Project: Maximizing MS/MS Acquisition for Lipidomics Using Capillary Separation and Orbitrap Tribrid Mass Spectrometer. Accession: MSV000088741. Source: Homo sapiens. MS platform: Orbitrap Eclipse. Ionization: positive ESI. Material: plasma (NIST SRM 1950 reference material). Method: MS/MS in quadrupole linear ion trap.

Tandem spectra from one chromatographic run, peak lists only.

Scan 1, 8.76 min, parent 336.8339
Mass = 64.9280,80.9650,90.9341,102.0771,123.0800,142.9440,184.1371,200.9220,202.0591,209.0180,210.9841,216.8150,219.0400,220.7440,221.0880,230.9710,268.9710,279.1120
I = 104,999,148,93,142,248,85,102,91,92,103,86,86,142,81,213,175,123

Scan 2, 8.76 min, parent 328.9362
Mass = 80.9211,82.9690,90.9361,98.9361,123.0960,134.9530,142.9830,144.9211,162.8820,197.0290,202.0571,203.0591,220.9010,240.0411,242.9301,255.0770,268.9110,271.0050
I = 812,287,145,999,323,833,176,224,192,137,181,929,202,234,285,213,182,925

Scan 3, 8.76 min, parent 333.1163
Mass = 80.9140,90.9800,98.9491,123.0561,134.9620,143.0290,144.9630,159.0420,166.9380,188.9440,196.9220,202.1281,209.0341,216.1580,217.0590,273.0260,274.7951,286.9120
I = 999,101,74,183,272,128,91,128,105,120,165,133,72,185,126,72,157,83

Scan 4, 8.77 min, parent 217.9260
Mass = 54.9750,55.9590,76.9120,80.9180,83.0390,84.0410,85.0140,100.0150,101.1200,111.0640,112.0321,122.9850,130.1450,154.9760,155.9710,173.0371,174.0390,200.0861
I = 89,92,86,200,113,69,107,999,118,194,231,76,108,128,416,105,161,70

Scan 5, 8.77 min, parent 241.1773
Mass = 54.9530,57.0121,68.9830,70.9711,80.9120,83.0830,88.0200,90.9960,93.1240,104.9980,113.9110,142.1470,167.0620,181.1570,197.1091,198.8310,222.7971,223.1880
I = 257,287,158,118,159,243,119,340,115,999,116,139,129,133,133,231,137,229

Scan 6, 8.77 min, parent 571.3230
Mass = 83.9720,102.0350,123.0980,159.0000,202.1220,202.9530,216.0861,217.1501,284.0221,357.0900,369.0731,371.2210,413.7980,433.2831,437.3441,453.2970,485.2210,493.5710
I = 121,101,448,131,475,92,585,145,105,139,105,999,95,125,95,109,126,97

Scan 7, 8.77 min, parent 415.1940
Mass = 72.9980,80.9660,82.9601,91.0290,119.0171,123.1320,124.0731,142.8860,158.8440,208.9621,220.9580,278.8670,288.9630,294.9901,340.9911,344.9280,347.0470,357.0240
I = 247,284,112,438,999,126,74,537,96,169,353,160,294,79,74,529,81,94

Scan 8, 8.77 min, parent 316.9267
Mass = 80.9121,82.9881,84.0741,85.1090,102.0620,103.1230,123.1500,142.9710,158.9900,160.0050,176.0800,177.0560,185.0701,191.0140,216.1320,217.1400,220.9290,249.0470
I = 280,162,66,53,333,182,125,116,175,133,224,203,64,147,579,999,59,174

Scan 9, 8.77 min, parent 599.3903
Mass = 102.0560,123.0971,128.1270,159.1120,166.0460,184.1391,202.1521,216.0730,242.1400,285.1790,298.1570,298.7280,302.1931,385.3160,416.3320,459.2170,467.3160,499.3311
I = 350,224,43,44,96,999,106,829,32,104,967,53,181,453,87,40,37,285

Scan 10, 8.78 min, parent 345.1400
Mass = 80.9051,82.8850,90.9520,102.0740,123.0070,169.0750,188.9371,197.0850,201.0110,202.0760,204.0410,217.0670,222.0790,224.9480,276.9210,285.0851,287.1230,327.1160
I = 533,374,316,255,230,87,237,94,182,88,401,101,999,103,87,93,340,109

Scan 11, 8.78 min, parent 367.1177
Mass = 58.9250,80.9181,82.9520,84.8830,90.9170,104.9820,135.0850,190.9910,202.9771,225.9500,230.7900,240.8821,244.0410,249.0150,270.9250,298.9160,306.9771,308.7870
I = 111,233,93,166,155,267,113,184,242,492,90,121,999,267,208,126,162,98

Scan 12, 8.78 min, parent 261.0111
Mass = 56.9580,80.9271,82.9830,104.9500,109.1420,134.9841,143.0071,144.9000,149.0111,158.8370,160.9590,176.9200,201.0460,202.9020,217.1011,218.9600,220.9191,243.0810
I = 37,999,163,38,31,496,51,45,69,41,34,73,62,80,42,60,34,100

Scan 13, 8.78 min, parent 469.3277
Mass = 81.0090,123.0561,128.0720,135.0971,149.0041,168.0880,184.2161,289.1350,329.0300,343.1521,369.1250,395.1760,411.4530,422.1631,423.2600,439.0700,451.2131,452.2090
I = 118,288,81,134,78,478,302,126,176,132,487,87,80,74,150,80,493,999

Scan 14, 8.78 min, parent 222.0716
Mass = 57.9790,72.9881,74.9800,80.9611,91.0950,92.9960,95.0270,123.1010,137.0790,143.0320,161.0670,164.0150,165.0470,175.0820,177.0890,203.0790,204.0540,207.0820
I = 37,926,32,30,999,28,66,29,26,30,28,54,34,37,25,39,26,31

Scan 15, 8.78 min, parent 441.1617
Mass = 81.0081,90.9910,98.9871,102.0640,123.0701,140.1510,184.1590,202.1911,246.9111,305.0421,315.0460,319.1741,323.0460,341.2320,352.0790,372.7570,383.1121,422.8700
I = 224,88,999,299,147,145,117,76,66,50,65,48,75,143,389,74,53,53

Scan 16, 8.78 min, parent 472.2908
Mass = 80.9770,84.0810,99.0000,101.0331,102.1000,114.9210,133.0130,159.0180,184.1441,202.0610,216.1470,246.1470,258.2191,288.7680,331.0090,339.1060,372.1560,425.4240
I = 129,101,67,73,493,66,83,73,79,128,999,77,898,73,78,68,384,73

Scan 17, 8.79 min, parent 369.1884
Mass = 72.9631,80.9251,83.0281,91.0100,105.0020,123.0540,149.0150,167.0040,224.9630,230.9881,233.0690,237.0081,280.9810,283.0570,299.0600,300.7501,301.2480,327.0821
I = 47,25,26,126,35,27,949,939,94,40,47,27,200,72,999,35,41,314

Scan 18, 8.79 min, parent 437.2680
Mass = 81.1060,90.9190,102.0821,123.1230,143.0820,145.0440,174.9690,202.1330,216.1030,232.9321,246.1621,248.9590,285.0770,300.9290,301.3110,321.0620,379.0180,419.1930
I = 441,289,569,689,726,235,368,999,448,344,235,248,286,480,360,263,655,258

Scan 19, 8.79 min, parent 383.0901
Mass = 80.9120,82.8811,123.1270,126.0690,134.9500,189.0440,197.0340,203.0540,215.9751,241.9431,245.0440,247.0700,259.7811,266.9351,289.0540,314.9580,323.0750,325.0310
I = 264,116,106,265,195,170,117,999,321,904,96,127,98,140,94,108,93,136

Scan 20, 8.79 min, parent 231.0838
Mass = 56.9870,62.8880,64.8980,69.0281,80.9780,83.0230,84.9381,100.0250,104.9301,109.0930,119.1150,121.0740,148.8890,162.9510,170.9020,175.0471,189.0441,213.0310
I = 110,93,999,149,417,174,117,104,418,92,86,118,111,155,109,107,114,272

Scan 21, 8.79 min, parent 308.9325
Mass = 58.9911,64.9641,80.9250,83.1090,90.9790,102.0670,104.9240,117.0710,123.0930,134.9991,139.0290,172.8781,191.0100,202.0710,240.9440,248.9180,251.0320,291.2190
I = 999,139,532,160,812,117,762,163,389,629,106,424,400,145,373,388,243,112

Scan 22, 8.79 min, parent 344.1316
Mass = 81.0180,83.0160,86.0590,89.0110,90.9680,123.0760,133.0720,144.0730,149.9200,159.8900,164.0130,202.0550,203.0360,220.0780,221.2361,226.0560,285.9230,327.1470
I = 96,61,81,44,50,187,42,197,43,43,137,42,999,69,79,73,73,66

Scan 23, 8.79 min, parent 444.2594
Mass = 56.9751,71.0391,81.0290,85.9930,121.1390,123.1160,139.1030,148.9830,167.0920,168.0480,185.0491,202.1800,203.0690,216.1500,221.0240,222.0550,239.0621,239.9270
I = 77,121,27,29,45,42,125,29,22,23,267,22,999,26,31,33,48,47

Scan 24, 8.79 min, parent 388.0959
Mass = 72.9801,81.0120,91.0450,101.0670,111.0841,123.1001,129.0280,147.0070,164.0680,184.2050,187.0280,224.9831,226.9861,228.9370,247.1651,268.0040,286.1360,355.0750
I = 329,262,296,320,634,454,999,628,717,606,274,277,473,257,296,617,297,358

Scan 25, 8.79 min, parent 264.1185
Mass = 54.9180,80.9011,87.8810,90.9980,100.0530,123.0220,123.9530,130.9510,141.9940,143.0970,150.0130,203.9850,205.9690,222.0431,222.9221,223.9890,225.0431,247.9760
I = 32,64,25,18,139,28,18,29,76,38,25,52,24,28,20,999,19,37

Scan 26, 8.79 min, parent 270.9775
Mass = 56.9171,80.9630,82.9171,88.0640,90.9491,104.9650,117.0111,123.0610,135.0470,142.1191,144.9861,197.0741,202.0530,202.9790,213.1240,220.9220,242.9061,253.0990
I = 72,211,182,86,105,511,131,90,999,108,153,71,69,140,127,128,170,60

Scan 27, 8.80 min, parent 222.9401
Mass = 44.9070,56.9050,73.0480,74.0080,75.0370,80.9890,83.0730,91.0191,92.0130,93.0031,100.0561,106.9740,149.0211,162.9840,176.8340,177.1450,205.1091,209.0120
I = 34,37,376,62,139,38,35,363,49,168,49,37,999,48,38,66,295,114

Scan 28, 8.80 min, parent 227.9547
Mass = 55.0131,55.8940,56.9731,68.9780,72.9580,83.0510,84.0840,85.0131,86.9010,90.9730,91.9410,95.0490,99.0530,101.9940,144.9940,200.0780,210.0120,218.1170
I = 999,433,116,112,194,403,532,202,118,429,233,111,189,105,146,302,124,118

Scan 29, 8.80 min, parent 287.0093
Mass = 57.0360,69.0670,81.0090,82.9960,90.9400,96.9921,99.0570,158.9690,160.9280,166.9500,170.9930,188.9641,201.0891,209.0520,218.9440,228.9720,244.9750,269.0510
I = 66,78,267,999,345,86,286,67,105,280,117,298,113,123,126,115,67,174

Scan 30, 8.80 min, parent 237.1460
Mass = 57.0210,58.9460,81.0490,90.9560,93.0860,94.9320,109.0590,121.0820,135.0160,136.9310,149.0550,161.0421,173.0510,179.0500,181.0760,191.0821,219.0821,220.1580
I = 522,653,485,999,300,462,463,403,308,309,306,329,350,317,342,663,444,303

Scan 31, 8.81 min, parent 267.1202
Mass = 80.9550,82.9361,90.9220,95.0741,98.9771,121.1461,122.9680,133.1210,140.9780,145.0450,146.9861,149.0020,189.0070,207.1280,208.9780,224.9540,225.2821,249.1010
I = 999,437,123,77,105,104,87,108,177,89,79,139,138,89,174,186,94,178

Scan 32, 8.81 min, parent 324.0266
Mass = 56.9520,58.9560,80.9670,82.9080,84.0591,101.0400,115.0100,120.0120,123.0740,144.9490,149.9080,164.0710,184.2321,189.8981,201.8580,202.1581,256.2471,306.2761
I = 133,152,637,140,171,201,199,140,359,579,121,999,145,132,140,338,131,124

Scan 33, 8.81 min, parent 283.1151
Mass = 54.9250,57.0520,69.0050,80.9660,83.0010,88.0930,88.9900,97.0340,105.0001,111.1201,123.1121,142.0560,146.9491,176.9660,223.0791,224.9080,264.8831,269.0620
I = 104,26,10,31,20,379,10,11,11,11,16,999,14,14,21,19,16,20

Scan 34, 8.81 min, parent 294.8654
Mass = 56.9500,64.9980,72.9840,81.0561,84.0191,85.0390,90.9390,95.1060,102.0581,123.1200,143.0430,145.1190,158.9821,193.1480,202.1201,216.1190,225.0110,227.0230
I = 32,16,209,66,26,18,653,17,73,81,68,27,152,21,76,50,999,164

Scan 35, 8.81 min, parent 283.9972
Mass = 54.8920,57.0160,81.0000,82.9380,84.0890,88.1020,89.0241,123.0971,141.9990,143.0950,144.8890,152.0851,164.0031,202.1431,226.0340,227.9740,243.1440,251.9051
I = 124,116,229,80,222,417,213,268,834,999,85,62,107,124,236,74,86,67

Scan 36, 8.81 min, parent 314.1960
Mass = 54.9100,57.0070,81.0161,83.1170,85.0891,86.0920,91.0741,92.1210,99.1300,100.0840,102.0541,123.0690,126.1470,148.9541,149.9751,216.0780,225.0681,225.9341
I = 365,72,271,50,222,59,999,618,53,65,45,130,63,469,353,140,428,131

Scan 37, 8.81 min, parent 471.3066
Mass = 81.0341,100.9771,102.1130,103.0630,123.0770,124.0221,132.9671,144.9841,158.9410,202.0231,216.0790,246.0040,258.1721,284.2300,302.1450,332.0980,370.9670,372.2640
I = 147,94,621,180,482,103,116,83,100,135,955,134,999,92,96,88,122,330

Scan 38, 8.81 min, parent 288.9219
Mass = 64.9481,80.8921,82.9141,88.0150,90.9540,99.0410,104.8921,145.0411,148.0430,162.9260,166.0450,168.9980,170.9460,186.7950,220.9420,229.0910,231.0040,242.8291
I = 67,103,37,56,999,57,40,37,348,36,236,116,39,32,133,42,55,33

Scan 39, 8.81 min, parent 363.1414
Mass = 57.0090,81.0000,90.9810,121.0320,123.0841,148.9490,158.9420,188.9471,226.9270,243.0590,244.7730,246.9210,267.1050,302.8710,304.7460,305.0790,309.1850,327.2040
I = 78,93,999,77,59,206,608,41,97,48,45,42,50,76,75,38,47,59

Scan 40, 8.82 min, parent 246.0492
Mass = 57.0730,61.9960,69.0131,72.9660,84.0360,85.0250,99.0841,101.0831,102.1370,106.0770,115.1420,123.0700,145.1530,146.1430,164.0571,188.9870,202.0240,204.0610
I = 100,105,247,270,445,241,503,414,999,179,420,131,124,235,685,270,122,409

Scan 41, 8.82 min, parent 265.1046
Mass = 57.0530,80.9361,84.0590,99.0420,102.0680,116.9830,123.0880,129.0340,135.0420,144.9711,149.0691,158.9680,163.0060,205.0840,215.0060,222.0461,223.0950,247.2220
I = 93,999,95,237,211,86,115,76,168,349,93,264,114,159,85,76,258,105

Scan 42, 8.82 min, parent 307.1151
Mass = 80.9491,82.9731,90.9721,121.0110,123.1370,135.0160,145.0770,168.9740,170.8580,187.1021,191.0460,213.1100,220.9540,228.9980,247.0230,248.9901,270.9840,289.0660
I = 424,271,763,818,186,115,179,218,861,210,644,299,109,201,348,999,112,303

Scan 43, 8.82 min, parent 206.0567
Mass = 54.9841,56.9860,86.0510,87.9840,98.9660,100.0790,124.0250,146.9950,147.9360,150.0230,164.0000,164.9910,166.1250,167.9751,174.0600,188.2090,188.9470,204.0891
I = 128,16,45,29,18,169,19,42,69,47,363,999,14,65,21,20,20,51

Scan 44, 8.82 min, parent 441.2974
Mass = 58.0651,81.0311,84.0740,99.0281,102.0600,121.0340,123.0960,140.0980,184.0551,202.0520,315.1181,334.7261,341.1080,345.6880,346.1450,352.0131,373.0081,423.1501
I = 104,325,91,999,511,100,256,419,290,179,110,138,117,123,107,292,81,100

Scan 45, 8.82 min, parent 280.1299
Mass = 56.9301,57.9780,58.9820,60.9920,80.9000,90.9840,100.0040,101.1320,102.0521,142.0580,149.0900,149.9720,163.9431,202.2160,219.9790,220.9900,222.0520,224.1650
I = 215,150,78,101,278,79,97,153,78,96,999,995,97,80,92,95,102,853

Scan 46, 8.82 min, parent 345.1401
Mass = 61.9981,80.9920,84.0760,98.9590,101.0010,123.1360,128.0551,145.0950,184.0810,188.0790,189.0450,202.1400,206.1430,210.0650,222.0810,223.1270,246.0820,288.0291
I = 60,101,62,36,29,358,49,175,97,30,108,66,244,76,53,53,999,53

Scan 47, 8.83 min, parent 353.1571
Mass = 80.9041,82.9680,90.9891,98.9890,102.0701,104.9780,123.1310,142.9650,148.9350,158.9370,202.0960,217.0140,240.9780,285.0591,293.0860,294.9720,302.7610,335.1510
I = 999,79,819,41,52,49,73,76,100,373,45,228,43,47,82,103,64,64

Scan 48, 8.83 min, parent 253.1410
Mass = 57.0700,80.9300,82.9700,95.0910,97.1001,98.9420,108.9990,123.0070,133.0130,134.9921,141.0430,182.0750,184.9490,192.9890,197.1100,211.0510,212.9550,235.1421
I = 784,647,346,379,378,694,426,440,265,834,793,382,658,267,999,322,299,420

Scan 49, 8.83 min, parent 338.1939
Mass = 81.0400,82.9730,83.9280,85.0350,101.0300,102.1200,123.0780,134.0110,142.9870,145.0071,158.9900,162.0410,163.9601,176.0100,184.1561,196.9240,202.0770,320.0590
I = 195,99,129,86,342,277,330,157,190,165,139,178,161,201,999,97,304,173

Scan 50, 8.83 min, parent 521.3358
Mass = 102.0871,123.0920,158.9920,184.1010,202.1031,216.0980,298.8890,301.0691,385.0620,392.3281,405.1840,414.2980,421.2390,453.2110,461.2480,483.3450,485.3050,486.2680
I = 74,137,46,60,55,110,71,60,49,58,59,75,113,117,51,49,999,50

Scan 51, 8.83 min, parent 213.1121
Mass = 54.9360,56.9580,69.0380,81.0080,83.0110,99.0350,104.0800,109.0020,111.0941,121.1470,131.1470,134.9740,147.0260,148.9710,150.9940,156.9691,170.9990,185.0050
I = 135,207,227,93,309,156,93,87,126,92,999,87,391,184,142,106,119,94

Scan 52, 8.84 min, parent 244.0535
Mass = 54.9481,56.9501,68.9930,72.9570,81.0390,83.0561,84.9400,87.0120,102.0920,103.0181,104.0171,123.1160,144.0820,160.0000,163.0850,163.9780,180.0980,226.0990
I = 525,175,167,173,181,857,701,345,284,287,384,204,999,176,159,413,198,436

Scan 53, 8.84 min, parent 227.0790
Mass = 54.9341,56.9230,69.0260,72.9550,80.9430,83.0520,85.0010,90.9171,95.0230,97.1081,107.0120,109.0640,121.1040,123.0411,126.0950,149.0780,158.9111,209.1360
I = 308,19,25,64,12,151,43,999,18,13,20,15,19,18,11,11,22,25

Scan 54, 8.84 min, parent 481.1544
Mass = 80.9651,83.0240,90.9550,135.0870,142.9850,158.8770,164.8750,190.9750,216.9930,218.9760,227.0620,284.9560,286.9491,300.9631,304.7981,314.8200,344.9050,423.0161
I = 921,583,457,334,437,324,639,352,786,999,334,366,471,474,311,322,556,333

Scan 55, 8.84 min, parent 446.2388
Mass = 73.0290,84.0440,91.0010,99.0370,101.9921,149.0021,150.0100,166.9411,202.0880,203.1050,204.1410,226.0511,246.0390,326.1391,342.1520,358.9630,359.9850,376.2040
I = 382,83,350,815,289,207,78,114,230,189,99,105,124,87,84,402,999,85

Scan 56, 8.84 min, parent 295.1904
Mass = 57.0381,73.0630,81.0660,84.0631,85.0380,90.9891,102.0591,123.0891,131.0641,143.0340,145.0690,158.8750,202.1111,203.1130,216.1140,225.0690,226.9980,228.9790
I = 35,216,51,18,13,579,43,68,13,36,18,97,50,12,35,999,167,24

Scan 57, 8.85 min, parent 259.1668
Mass = 58.0080,80.9601,82.9980,111.0740,118.9990,123.0570,129.0330,132.9500,143.0131,147.0491,159.0360,191.0980,199.0730,200.9391,203.1890,214.9290,241.0801,259.1640
I = 112,511,335,142,109,117,109,94,132,105,240,263,129,139,110,108,158,999

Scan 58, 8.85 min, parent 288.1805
Mass = 74.0660,81.1110,82.9881,84.9911,95.0031,100.0470,109.0171,123.0570,147.0640,155.9480,161.9690,164.0750,165.0600,204.0350,220.0280,221.9830,245.9341,270.2310
I = 999,87,178,464,88,199,90,224,596,266,250,126,421,90,116,137,115,103

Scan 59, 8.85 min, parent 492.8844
Mass = 80.9100,90.9211,123.1650,197.1631,202.0911,217.0471,220.8680,231.0040,249.0091,288.7231,289.1021,297.1230,298.9040,356.8660,366.9680,376.8850,392.7310,434.9271
I = 999,389,276,181,254,320,825,229,204,652,757,185,626,372,231,243,408,385

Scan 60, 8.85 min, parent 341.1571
Mass = 54.9711,57.9331,72.9810,80.9570,82.9461,91.0220,98.9950,123.0330,143.0380,144.9990,146.9500,164.9171,209.0471,222.9220,244.9050,272.8711,322.8430,325.0350
I = 121,99,884,207,114,999,660,127,115,91,187,154,137,195,208,284,90,294

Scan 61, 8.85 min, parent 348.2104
Mass = 80.9210,83.0031,90.9731,144.8660,147.1230,148.9301,184.1040,185.1480,191.0950,212.9580,228.9111,230.7780,231.1570,232.9920,271.0720,289.0390,290.9310,331.2020
I = 192,174,106,215,305,73,683,999,62,89,129,144,76,68,87,153,138,65

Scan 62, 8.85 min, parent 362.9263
Mass = 57.0530,58.0061,80.9150,90.9751,102.1240,120.9761,123.1280,149.0040,158.9431,202.0460,227.0270,242.9801,245.0050,246.9200,302.9521,304.9160,312.7410,345.1831
I = 53,37,110,999,84,44,57,58,691,63,116,41,39,68,58,163,47,37

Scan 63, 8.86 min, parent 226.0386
Mass = 54.9530,68.9930,79.0031,81.0660,83.0300,95.0861,97.0980,99.0680,105.0281,109.1100,117.0080,123.0180,137.0780,147.0260,151.0350,168.9420,207.1290,209.0700
I = 588,67,69,223,35,53,30,51,999,30,58,33,36,98,30,34,51,59

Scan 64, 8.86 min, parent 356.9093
Mass = 73.0870,80.9221,82.9320,90.9850,102.0890,123.0900,143.0530,158.9880,184.1561,202.0851,216.0901,220.9630,230.8981,240.9820,250.0940,288.8791,298.9091,302.9030
I = 157,555,151,999,168,466,556,333,161,442,700,956,147,134,275,263,272,142

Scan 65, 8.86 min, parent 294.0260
Mass = 57.0810,81.0110,101.0140,102.0871,123.0830,124.1111,145.0640,157.0011,161.0030,163.0330,164.0741,171.0141,176.0301,202.0070,203.2310,221.1790,226.0440,237.9880
I = 194,522,255,566,436,257,229,149,234,182,999,219,212,400,161,359,381,163

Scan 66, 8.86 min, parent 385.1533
Mass = 73.0800,80.9301,90.9540,123.1270,134.9620,142.9981,148.9960,167.0341,220.9541,223.0251,225.0590,225.9510,227.0110,239.0620,241.0710,255.0630,297.1470,300.9810
I = 182,384,247,281,369,182,198,235,221,289,490,252,999,264,327,270,194,370

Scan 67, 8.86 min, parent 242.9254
Mass = 56.9891,61.9151,66.9930,81.0380,83.0030,84.1020,84.9870,94.9901,102.0760,103.0150,116.1060,123.1280,143.0260,144.9550,184.9740,193.1360,202.0491,225.0330
I = 175,148,62,286,97,159,142,62,999,230,107,440,488,186,143,173,316,65

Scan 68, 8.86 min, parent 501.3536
Mass = 80.9961,82.9780,100.1240,102.1080,123.1540,141.8580,142.1870,184.1101,200.0470,203.0350,248.9380,254.9680,257.3030,283.0500,295.0010,329.2780,401.4210,443.2281
I = 182,139,155,999,355,149,170,272,580,286,140,334,302,140,171,138,408,170

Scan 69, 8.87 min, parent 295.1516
Mass = 57.0271,73.0291,81.0520,85.0980,91.0311,99.0571,102.0311,123.0520,143.0350,145.0031,158.9380,193.0750,202.0641,216.1400,221.0690,225.0040,227.0531,228.9641
I = 37,237,58,20,549,18,49,78,40,26,107,18,59,26,19,999,193,30

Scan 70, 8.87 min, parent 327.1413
Mass = 80.9050,89.1000,98.9700,123.0070,142.9261,153.0020,163.9870,174.9980,188.8700,191.0630,208.9371,229.0290,230.9110,233.0710,250.9750,266.9950,268.9630,309.1490
I = 405,107,999,133,107,105,164,137,134,484,123,144,119,348,165,95,195,95

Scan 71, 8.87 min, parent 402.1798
Mass = 80.9510,91.0210,99.1001,122.9961,148.9431,150.0230,167.0260,221.0870,222.1520,225.0531,226.0011,227.9470,239.0600,240.0600,295.1320,296.0461,299.9810,314.1540
I = 208,208,394,195,333,196,273,382,631,999,970,188,536,787,305,734,488,217

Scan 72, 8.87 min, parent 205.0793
Mass = 54.9450,86.0100,88.1140,100.0760,106.0241,119.0560,124.0120,146.0441,147.1181,148.0230,150.0011,164.0210,164.9691,165.9641,168.0780,174.0531,188.1270,189.1220
I = 62,23,20,129,15,22,16,23,33,38,31,386,999,31,42,28,19,19

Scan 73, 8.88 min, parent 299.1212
Mass = 56.9680,68.9781,80.9740,83.0020,85.0340,90.9850,104.9230,117.1020,122.9730,134.9780,162.9991,164.9491,184.9600,230.9340,239.0130,240.9580,281.0861,283.0230
I = 61,54,140,94,54,61,101,133,56,80,114,207,52,60,60,61,999,79

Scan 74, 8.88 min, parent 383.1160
Mass = 80.9090,82.9090,123.0380,134.9881,188.8620,189.1741,203.0311,244.9740,246.7341,247.1841,255.0970,264.9270,267.0850,268.9120,286.8581,314.8690,324.7380,325.1271
I = 153,61,74,128,68,56,999,66,67,55,60,57,87,56,91,60,65,65
